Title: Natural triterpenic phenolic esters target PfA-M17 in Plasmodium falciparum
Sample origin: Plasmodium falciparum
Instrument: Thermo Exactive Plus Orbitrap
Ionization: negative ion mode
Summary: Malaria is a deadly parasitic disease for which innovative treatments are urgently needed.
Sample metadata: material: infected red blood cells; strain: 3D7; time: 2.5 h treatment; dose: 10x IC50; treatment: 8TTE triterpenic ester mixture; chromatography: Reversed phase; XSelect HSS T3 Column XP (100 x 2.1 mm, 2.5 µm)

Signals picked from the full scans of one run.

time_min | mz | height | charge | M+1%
1.28 | 334.049 | 9.0e5 | - | -
1.28 | 295.052 | 7.5e5 | - | -
1.28 | 238.030 | 7.2e5 | - | -
1.28 | 255.107 | 6.9e5 | - | -
1.28 | 320.033 | 6.1e5 | - | -
1.28 | 391.070 | 5.8e5 | - | -
1.29 | 401.097 | 5.4e6 | - | -
1.29 | 186.038 | 5.3e6 | 1 | 6
1.29 | 213.049 | 3.1e6 | 1 | 6
1.29 | 483.100 | 2.6e6 | - | -
1.29 | 335.068 | 2.6e6 | 1 | 9
1.29 | 321.079 | 2.5e6 | 1 | 13
1.29 | 165.078 | 2.0e6 | - | -
1.29 | 118.051 | 1.8e6 | 1 | 14
1.29 | 200.053 | 1.7e6 | - | -
1.29 | 309.067 | 1.5e6 | - | -
1.29 | 252.046 | 1.3e6 | - | -
1.29 | 417.071 | 1.2e6 | - | -
1.29 | 89.024 | 9.6e5 | - | -
1.29 | 565.102 | 8.9e5 | - | -
1.29 | 499.074 | 6.9e5 | - | -
1.30 | 325.124 | 5.4e6 | 1 | 12
1.30 | 130.051 | 4.2e6 | - | -
1.30 | 298.113 | 3.7e6 | - | -
1.30 | 334.125 | 2.6e6 | - | -
1.30 | 119.035 | 2.6e6 | - | -
1.30 | 161.045 | 2.4e6 | - | -
1.30 | 348.120 | 2.3e6 | - | -
1.30 | 405.142 | 2.1e6 | - | -
1.30 | 254.087 | 2.0e6 | - | -
1.30 | 311.109 | 2.0e6 | - | -
1.30 | 364.115 | 1.8e6 | - | -
1.30 | 180.059 | 1.6e6 | - | -
1.30 | 113.035 | 1.4e6 | - | -
1.30 | 155.001 | 1.3e6 | - | -
1.30 | 391.126 | 1.0e6 | - | -
1.30 | 414.142 | 8.7e5 | - | -
1.30 | 334.105 | 8.4e5 | - | -
1.30 | 378.131 | 7.3e5 | - | -
1.30 | 222.014 | 6.1e5 | - | -
1.31 | 392.160 | 4.3e6 | 1 | 14
1.31 | 333.079 | 2.0e6 | 1 | 5
1.31 | 127.051 | 1.3e6 | - | -
1.31 | 513.145 | 7.7e5 | - | -
1.31 | 214.048 | 7.4e5 | - | -
1.32 | 369.144 | 3.7e6 | 1 | 13
1.32 | 238.088 | 2.6e6 | - | -
1.32 | 735.269 | 5.7e5 | 1 | 37
1.33 | 130.051 | 4.4e6 | 1 | 7
1.33 | 113.024 | 1.6e6 | - | -
1.33 | 417.142 | 6.2e5 | - | -
1.34 | 237.085 | 5.0e6 | - | -
1.34 | 713.287 | 1.2e6 | 1 | 25
1.35 | 243.082 | 2.9e6 | - | -
1.35 | 616.208 | 7.1e5 | 1 | 23
1.35 | 271.106 | 6.4e5 | - | -
1.36 | 658.255 | 2.3e6 | 1 | 27
1.36 | 101.024 | 1.3e6 | 1 | 5
1.36 | 237.191 | 1.2e6 | - | -
1.36 | 237.065 | 9.7e5 | 1 | 8
1.36 | 237.118 | 9.3e5 | 1 | 11
1.36 | 236.992 | 7.4e5 | 1 | 11
1.37 | 161.045 | 3.1e6 | 1 | 7
1.37 | 119.035 | 3.0e6 | - | -
1.37 | 237.098 | 2.9e6 | 1 | 11
1.37 | 143.034 | 1.7e6 | 1 | 9
1.37 | 600.220 | 1.0e6 | 1 | 21
1.37 | 237.099 | 9.2e5 | - | -
1.37 | 477.175 | 8.8e5 | - | -
1.37 | 131.035 | 6.7e5 | - | -
1.37 | 419.169 | 6.1e5 | 1 | 30
1.38 | 89.024 | 3.1e6 | 1 | 4
1.38 | 113.024 | 1.8e6 | 1 | 7
1.39 | 101.024 | 1.3e6 | 1 | 5
1.39 | 359.119 | 7.3e5 | 1 | 17
1.39 | 149.045 | 6.4e5 | - | -
1.40 | 320.074 | 3.5e6 | - | -
1.40 | 328.127 | 8.1e5 | - | -
1.40 | 561.175 | 7.3e5 | 1 | 21
1.41 | 243.082 | 3.9e6 | - | -
1.41 | 422.142 | 2.5e6 | 1 | 15
1.41 | 119.035 | 2.3e6 | 1 | 6
1.41 | 281.030 | 7.6e5 | - | -
1.41 | 130.062 | 7.0e5 | - | -
1.44 | 141.016 | 5.3e6 | - | -
1.44 | 323.077 | 2.3e6 | - | -
1.44 | 458.180 | 5.6e5 | - | -
1.45 | 272.090 | 6.3e5 | - | -
1.45 | 244.083 | 6.1e5 | - | -
1.45 | 603.222 | 6.0e5 | - | -
1.45 | 149.045 | 5.4e5 | - | -
1.45 | 297.121 | 1.1e6 | 1 | 11
1.46 | 387.144 | 7.9e5 | 1 | 15
1.46 | 174.956 | 5.6e5 | - | -
1.48 | 215.032 | 8.1e5 | 1 | 8
1.49 | 294.119 | 1.6e6 | - | -
1.49 | 653.281 | 6.6e5 | 1 | 29
1.50 | 118.051 | 1.6e6 | - | -
1.50 | 425.145 | 1.2e6 | - | -
1.53 | 415.183 | 5.1e6 | 1 | 20
1.53 | 114.056 | 4.5e6 | - | -
1.57 | 119.035 | 1.3e6 | - | -
1.57 | 154.062 | 1.1e6 | - | -
1.57 | 237.086 | 6.5e5 | - | -
1.59 | 222.014 | 1.3e6 | - | -
1.60 | 324.082 | 1.2e6 | 1 | 10
1.60 | 321.079 | 5.4e5 | 1 | 13
1.62 | 96.969 | 6.9e5 | - | -
1.65 | 296.134 | 3.9e6 | 1 | 11
1.65 | 387.117 | 9.1e5 | 1 | 15
1.66 | 299.137 | 2.2e6 | 1 | 10
1.66 | 271.022 | 1.1e6 | 1 | 8
1.66 | 310.150 | 7.2e5 | 1 | 17
1.67 | 255.132 | 3.3e6 | 1 | 11
1.67 | 117.075 | 1.9e6 | 1 | 3
1.67 | 211.001 | 1.5e6 | 1 | 5
1.67 | 376.152 | 8.7e5 | 1 | 13
1.68 | 116.928 | 1.1e6 | - | -
1.68 | 214.048 | 7.7e5 | 1 | 10
1.68 | 96.969 | 7.6e5 | - | -
1.71 | 128.071 | 2.0e6 | - | -
1.71 | 280.077 | 1.4e6 | 1 | 11
1.73 | 142.020 | 1.2e6 | - | -
1.77 | 140.012 | 1.3e6 | - | -
1.78 | 210.074 | 3.7e6 | 1 | 8
1.78 | 292.077 | 9.1e5 | 1 | 10
1.81 | 156.990 | 3.6e6 | 1 | 5
1.84 | 305.022 | 2.9e6 | 1 | 9
1.84 | 387.026 | 8.6e5 | 1 | 11
1.84 | 320.996 | 8.4e5 | 1 | 10
1.85 | 156.990 | 4.0e6 | - | -
1.85 | 96.969 | 7.7e5 | - | -
1.86 | 238.993 | 8.2e5 | - | -
1.88 | 142.020 | 1.5e6 | - | -
1.88 | 116.928 | 1.5e6 | - | -
1.93 | 409.098 | 1.9e6 | 1 | 14
1.95 | 140.012 | 6.0e5 | - | -
1.96 | 119.035 | 6.8e5 | - | -
1.97 | 116.928 | 1.7e6 | - | -
1.97 | 142.020 | 1.1e6 | - | -
1.98 | 148.043 | 4.8e6 | - | -
1.98 | 140.012 | 5.4e5 | - | -
2.00 | 253.086 | 5.3e6 | 1 | 9
2.00 | 142.020 | 9.6e5 | - | -
2.00 | 335.089 | 6.2e5 | 1 | 9
2.02 | 116.928 | 1.8e6 | - | -
2.03 | 132.012 | 5.2e5 | - | -
2.04 | 149.046 | 1.7e6 | 1 | 7
2.05 | 230.046 | 5.5e6 | 1 | 8
2.05 | 150.039 | 1.5e6 | 1 | 5
2.05 | 319.076 | 1.1e6 | 1 | 10
2.05 | 312.049 | 8.6e5 | 1 | 9
2.05 | 328.106 | 6.7e5 | 1 | 13
2.05 | 246.020 | 5.8e5 | 1 | 9
2.06 | 87.045 | 5.3e6 | - | -
2.09 | 116.928 | 1.8e6 | - | -
2.10 | 149.047 | 1.1e6 | - | -
2.20 | 156.990 | 2.6e6 | - | -
2.23 | 166.050 | 6.0e5 | - | -
2.26 | 156.990 | 2.5e6 | - | -
2.28 | 96.969 | 1.0e6 | - | -
2.32 | 116.928 | 2.2e6 | - | -
2.32 | 174.956 | 9.2e5 | - | -
2.32 | 119.035 | 5.8e5 | - | -
2.32 | 189.051 | 5.2e5 | - | -
2.34 | 116.928 | 2.1e6 | - | -
2.35 | 174.956 | 9.0e5 | - | -
2.38 | 333.049 | 1.1e6 | 1 | 11
2.38 | 119.035 | 6.0e5 | - | -
2.39 | 155.001 | 6.2e5 | 1 | 3
2.41 | 119.035 | 5.7e5 | - | -
2.42 | 156.990 | 2.1e6 | - | -
2.43 | 116.928 | 2.2e6 | - | -
2.43 | 96.969 | 1.0e6 | - | -
2.44 | 217.002 | 1.4e6 | - | -
2.44 | 260.088 | 6.4e5 | 1 | 10
2.45 | 155.001 | 6.7e5 | - | -
2.46 | 130.087 | 5.7e5 | - | -
2.48 | 87.045 | 5.5e6 | - | -
2.48 | 271.054 | 5.3e5 | 1 | 9
2.51 | 87.045 | 5.2e6 | - | -
2.53 | 246.072 | 1.1e6 | 1 | 8
2.53 | 213.093 | 5.3e5 | - | -
2.56 | 406.162 | 6.3e5 | - | -
2.57 | 203.067 | 1.1e6 | 1 | 9
2.57 | 226.074 | 1.0e6 | 1 | 8
2.58 | 174.956 | 1.5e6 | - | -
2.59 | 226.075 | 1.3e6 | 1 | 6
2.59 | 219.062 | 1.1e6 | 1 | 9
2.60 | 87.045 | 5.3e6 | - | -
2.60 | 261.181 | 3.5e6 | 1 | 14
2.60 | 189.051 | 2.2e6 | - | -
2.60 | 310.150 | 6.5e5 | 1 | 12
2.60 | 299.137 | 5.9e5 | - | -
2.63 | 221.059 | 5.8e5 | 1 | 8
2.63 | 237.091 | 1.8e6 | - | -
2.63 | 228.064 | 7.2e5 | - | -
2.65 | 294.093 | 5.2e5 | - | -
2.66 | 87.045 | 5.0e6 | - | -
2.66 | 150.042 | 2.0e6 | - | -
2.67 | 96.969 | 9.7e5 | - | -
2.67 | 146.045 | 7.1e5 | - | -
2.68 | 156.990 | 9.8e5 | - | -
2.69 | 150.042 | 4.1e6 | 1 | 6
2.70 | 223.019 | 7.6e5 | - | -
2.71 | 87.045 | 5.1e6 | - | -
2.71 | 217.002 | 9.9e5 | 1 | 7
2.72 | 119.035 | 5.3e5 | - | -
2.72 | 158.939 | 5.3e5 | - | -
2.73 | 116.928 | 3.3e6 | - | -
2.75 | 228.048 | 1.1e6 | 1 | 8
2.75 | 160.935 | 6.9e5 | - | -
2.75 | 102.056 | 6.6e5 | - | -
2.75 | 168.027 | 6.3e5 | 1 | 5
2.76 | 299.122 | 2.1e6 | 1 | 13
2.77 | 96.969 | 6.8e5 | - | -
2.78 | 102.056 | 1.4e6 | - | -
2.78 | 261.181 | 1.3e6 | 1 | 14
2.79 | 349.101 | 5.8e5 | 1 | 18
2.80 | 243.098 | 1.6e6 | 1 | 11
2.80 | 174.956 | 8.4e5 | - | -
2.81 | 146.043 | 4.7e6 | 1 | 8
2.81 | 116.928 | 4.3e6 | - | -
2.81 | 102.056 | 2.0e6 | - | -
2.81 | 337.062 | 8.9e5 | - | -
2.81 | 311.161 | 7.9e5 | - | -
2.82 | 146.041 | 7.4e5 | - | -
2.83 | 102.056 | 2.2e6 | - | -
2.83 | 146.058 | 9.0e5 | - | -
2.83 | 146.033 | 8.2e5 | - | -
2.83 | 145.998 | 8.0e5 | - | -
2.83 | 119.035 | 7.3e5 | - | -
2.84 | 117.928 | 5.5e5 | - | -
2.85 | 331.054 | 8.2e5 | 1 | 17
2.86 | 244.022 | 1.2e6 | - | -
2.88 | 183.970 | 6.9e5 | - | -
2.88 | 145.794 | 6.5e5 | - | -
2.89 | 244.022 | 1.3e6 | - | -
2.89 | 201.981 | 5.4e5 | - | -
2.92 | 146.040 | 1.0e6 | - | -
2.92 | 146.068 | 9.4e5 | 1 | 9
2.92 | 146.023 | 7.9e5 | - | -
2.92 | 146.055 | 8.7e5 | - | -
2.92 | 146.037 | 5.6e5 | - | -
2.94 | 146.051 | 1.2e6 | - | -
2.94 | 146.059 | 8.5e5 | 1 | 11
2.95 | 294.102 | 2.0e6 | - | -
2.95 | 146.027 | 7.9e5 | - | -
2.95 | 147.051 | 5.6e5 | - | -
2.96 | 230.086 | 1.0e6 | - | -
2.97 | 244.022 | 1.3e6 | 1 | 11
2.98 | 102.056 | 4.4e6 | 1 | 4
2.98 | 145.794 | 9.0e5 | 1 | 10
2.99 | 245.970 | 1.5e6 | - | -
3.00 | 129.038 | 1.7e6 | 1 | 10
3.04 | 244.022 | 1.3e6 | - | -
3.06 | 87.045 | 4.9e6 | - | -
3.09 | 146.043 | 2.8e6 | - | -
3.09 | 116.928 | 2.5e6 | - | -
3.09 | 146.059 | 7.8e5 | - | -
3.10 | 130.087 | 2.1e6 | - | -
3.12 | 102.056 | 1.6e6 | - | -
3.12 | 145.997 | 5.9e5 | - | -
3.14 | 174.956 | 9.6e5 | - | -
3.15 | 116.928 | 2.5e6 | - | -
3.15 | 119.035 | 5.2e5 | - | -
3.17 | 135.031 | 5.5e6 | - | -
3.19 | 87.045 | 4.7e6 | - | -
3.19 | 141.017 | 3.1e6 | - | -
3.19 | 116.928 | 2.5e6 | - | -
3.20 | 160.935 | 7.4e5 | - | -
3.21 | 168.027 | 1.0e6 | 1 | 5
3.22 | 87.045 | 4.3e6 | - | -
3.22 | 147.049 | 4.3e6 | - | -
3.22 | 228.048 | 2.4e6 | 1 | 8
3.24 | 87.045 | 4.9e6 | - | -
3.26 | 87.045 | 4.5e6 | - | -
3.26 | 237.091 | 6.3e5 | 1 | 9
3.27 | 96.969 | 7.3e5 | - | -
3.28 | 116.928 | 2.2e6 | - | -
3.28 | 130.087 | 1.6e6 | - | -
3.30 | 141.017 | 4.5e6 | - | -
3.32 | 373.208 | 2.4e6 | 1 | 17
3.35 | 87.045 | 5.0e6 | - | -
3.36 | 141.017 | 4.6e6 | - | -
3.38 | 155.001 | 6.9e5 | 1 | 3
3.39 | 130.087 | 1.3e6 | - | -
3.40 | 96.969 | 9.1e5 | - | -
3.40 | 156.990 | 6.5e5 | 1 | 5
3.40 | 158.939 | 5.3e5 | - | -
3.42 | 87.045 | 5.2e6 | - | -
3.42 | 141.017 | 5.1e6 | 1 | 6
3.42 | 116.928 | 2.2e6 | - | -
3.42 | 217.002 | 1.7e6 | 1 | 7
3.42 | 223.019 | 6.7e5 | - | -
3.48 | 119.035 | 5.3e5 | - | -
3.49 | 87.045 | 5.1e6 | - | -
3.49 | 116.928 | 2.2e6 | - | -
3.49 | 88.040 | 5.9e5 | - | -
3.50 | 137.040 | 1.2e6 | - | -
3.52 | 88.040 | 1.2e6 | - | -
3.53 | 133.033 | 1.9e6 | - | -
3.54 | 115.003 | 1.1e6 | - | -
3.54 | 250.093 | 8.5e5 | - | -
3.55 | 137.040 | 2.2e6 | - | -
3.56 | 214.033 | 1.9e6 | - | -
3.57 | 160.935 | 5.4e5 | - | -
3.59 | 137.040 | 3.9e6 | - | -
3.60 | 132.027 | 1.5e6 | - | -
3.61 | 132.027 | 1.4e6 | - | -
3.61 | 114.019 | 5.4e5 | - | -
3.62 | 141.016 | 2.2e6 | - | -
3.62 | 119.035 | 5.5e5 | - | -
3.63 | 137.040 | 5.3e6 | - | -
3.63 | 88.040 | 2.9e6 | 1 | 5
3.66 | 88.040 | 3.3e6 | 1 | 4
3.66 | 115.003 | 2.0e6 | - | -
3.67 | 132.027 | 2.2e6 | - | -
3.69 | 382.172 | 1.8e6 | 1 | 18
3.72 | 115.003 | 2.3e6 | - | -
3.72 | 231.955 | 7.3e5 | - | -
3.73 | 132.027 | 2.5e6 | 1 | 4
3.73 | 119.035 | 5.3e5 | - | -
3.74 | 88.040 | 4.3e6 | 1 | 4
3.74 | 115.003 | 2.7e6 | - | -
3.74 | 116.928 | 1.7e6 | - | -
3.74 | 174.956 | 7.4e5 | - | -
3.75 | 141.016 | 1.5e6 | - | -
3.75 | 114.019 | 1.0e6 | - | -
3.76 | 87.045 | 4.4e6 | - | -
3.76 | 292.059 | 8.9e5 | 1 | 6
3.77 | 115.003 | 2.7e6 | - | -
3.77 | 265.067 | 2.0e6 | 1 | 8
3.77 | 231.955 | 7.6e5 | - | -
3.77 | 230.006 | 6.2e5 | - | -
3.78 | 141.016 | 1.5e6 | - | -
3.79 | 88.040 | 4.1e6 | - | -
3.80 | 171.041 | 6.2e5 | - | -
3.82 | 114.019 | 9.0e5 | - | -
3.82 | 132.040 | 5.8e5 | 1 | 5
3.82 | 132.019 | 5.2e5 | - | -
3.83 | 115.003 | 2.6e6 | 1 | 6
3.84 | 214.033 | 1.4e6 | - | -
3.84 | 134.034 | 1.2e6 | - | -
3.84 | 230.006 | 5.9e5 | - | -
3.84 | 96.969 | 5.7e5 | - | -
3.86 | 87.045 | 4.4e6 | 1 | 4
3.86 | 88.040 | 3.4e6 | - | -
3.86 | 116.928 | 1.6e6 | - | -
3.86 | 114.019 | 7.4e5 | - | -
3.88 | 88.040 | 3.1e6 | - | -
3.89 | 214.033 | 1.8e6 | - | -
3.89 | 96.969 | 6.0e5 | - | -
3.90 | 88.040 | 2.9e6 | - | -
3.92 | 87.045 | 4.7e6 | - | -
3.96 | 87.045 | 4.1e6 | - | -
3.98 | 87.045 | 4.3e6 | - | -
3.98 | 214.033 | 1.8e6 | - | -
3.98 | 171.041 | 1.6e6 | 1 | 7
3.98 | 189.051 | 1.2e6 | - | -
3.99 | 96.969 | 6.5e5 | - | -
4.00 | 141.016 | 3.3e6 | - | -
4.01 | 146.045 | 1.5e6 | - | -
4.10 | 87.045 | 4.8e6 | - | -
4.10 | 146.046 | 1.3e6 | - | -
4.10 | 231.098 | 5.2e5 | 1 | 12
4.14 | 116.928 | 1.7e6 | - | -
4.14 | 155.001 | 7.3e5 | - | -
4.15 | 141.017 | 4.4e6 | - | -
4.17 | 87.045 | 5.0e6 | - | -
4.19 | 87.045 | 5.3e6 | - | -
4.19 | 228.062 | 7.8e5 | 1 | 9
4.20 | 246.072 | 2.5e6 | 1 | 9
4.20 | 146.046 | 1.1e6 | - | -
4.21 | 341.146 | 1.6e6 | 1 | 16
4.24 | 141.017 | 4.7e6 | - | -
4.26 | 132.030 | 3.3e6 | - | -
4.27 | 87.045 | 5.2e6 | - | -
4.27 | 141.017 | 4.4e6 | - | -
4.28 | 219.077 | 5.7e5 | 1 | 13
4.28 | 431.177 | 5.2e5 | 1 | 19
4.29 | 87.045 | 5.1e6 | - | -
4.32 | 132.030 | 2.6e6 | - | -
4.35 | 141.017 | 4.7e6 | - | -
4.39 | 87.045 | 5.5e6 | - | -
4.39 | 132.030 | 1.9e6 | - | -
4.39 | 116.928 | 1.7e6 | - | -
4.42 | 87.045 | 5.3e6 | - | -
4.42 | 360.115 | 8.5e5 | 1 | 14
4.43 | 87.045 | 5.4e6 | - | -
4.43 | 119.035 | 6.1e5 | - | -
4.47 | 547.120 | 3.2e6 | 1 | 18
4.47 | 487.099 | 7.1e5 | - | -
4.48 | 141.017 | 4.5e6 | - | -
4.49 | 87.045 | 5.4e6 | - | -
4.51 | 96.969 | 8.3e5 | - | -
4.55 | 192.033 | 5.3e5 | 1 | 6
4.58 | 116.928 | 1.6e6 | - | -
4.59 | 141.017 | 4.7e6 | - | -
4.68 | 233.077 | 1.5e6 | 1 | 9
